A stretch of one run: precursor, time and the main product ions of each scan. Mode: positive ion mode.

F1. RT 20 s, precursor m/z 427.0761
261.0282 100
279.0387 46
201.0068 32
321.0503 32
219.0176 30
243.0173 28
189.0070 20
158.9962 19
170.9968 19
237.0289 16
427.0764 15
98.9754 14
177.0074 12
265.0237 11

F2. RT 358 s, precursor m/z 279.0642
279.0641 100
142.9386 70
80.9480 24
193.8755 5
227.9444 5
86.9310 5
219.2054 4

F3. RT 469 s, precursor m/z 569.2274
287.1319 100
293.0546 64
523.2214 59
158.9966 50
305.1429 48
177.0071 37
131.0016 27
275.0441 24
199.0279 23
149.0121 18
98.9753 18
173.0122 14
112.9910 14
311.0651 13

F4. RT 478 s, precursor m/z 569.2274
287.1321 100
523.2217 83
293.0547 65
158.9967 50
305.1427 49
177.0071 34
275.0442 24
131.0017 24
199.0279 22
149.0123 17
311.0656 16
98.9753 15
112.9910 15
347.1529 14

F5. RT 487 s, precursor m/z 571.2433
289.1476 100
525.2369 60
293.0545 55
158.9967 54
307.1576 53
177.0070 35
275.0426 26
98.9753 20
149.0123 20
199.0281 19
131.0018 19
112.9912 12
349.1685 11
203.0226 11

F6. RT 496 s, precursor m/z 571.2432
289.1476 100
525.2371 76
293.0546 70
307.1582 60
158.9968 59
177.0073 47
275.0425 30
98.9755 23
131.0017 21
149.0124 17
199.0281 16
349.1688 16
112.9911 14
116.9860 13

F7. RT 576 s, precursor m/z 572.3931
485.3240 100
572.3922 42
469.3299 19

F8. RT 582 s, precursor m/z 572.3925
485.3240 100
572.3915 40
469.3303 15
513.3159 5
383.2443 4
308.1678 3
181.8894 3
538.7400 3
274.0001 3
363.3928 3

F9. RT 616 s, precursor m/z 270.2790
270.2794 100
158.1541 32
85.1010 2

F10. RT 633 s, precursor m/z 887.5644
887.5676 100
533.2546 15
827.5525 13
473.2356 9
593.2776 9
539.2430 8
459.2197 7
575.2666 6
460.2259 5
487.2441 4
91.9039 4
809.5399 4
515.2401 4
359.3316 3

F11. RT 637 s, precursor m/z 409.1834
172.1156 100
116.0528 70
204.0878 18
81.0699 4
109.1013 4
89.0419 4
121.1012 3
342.1372 3

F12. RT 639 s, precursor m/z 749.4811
749.4814 100
91.9045 13
313.2728 10
734.7937 8
363.8274 8
173.1330 7
695.4194 7
254.1823 7
166.0412 7
159.9536 6

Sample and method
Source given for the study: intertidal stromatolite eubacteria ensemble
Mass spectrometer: Q Exactive
Preparation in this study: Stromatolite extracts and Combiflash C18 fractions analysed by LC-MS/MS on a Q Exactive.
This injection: setting: intertidal pool; material: stromatolite; flag: 1
Title: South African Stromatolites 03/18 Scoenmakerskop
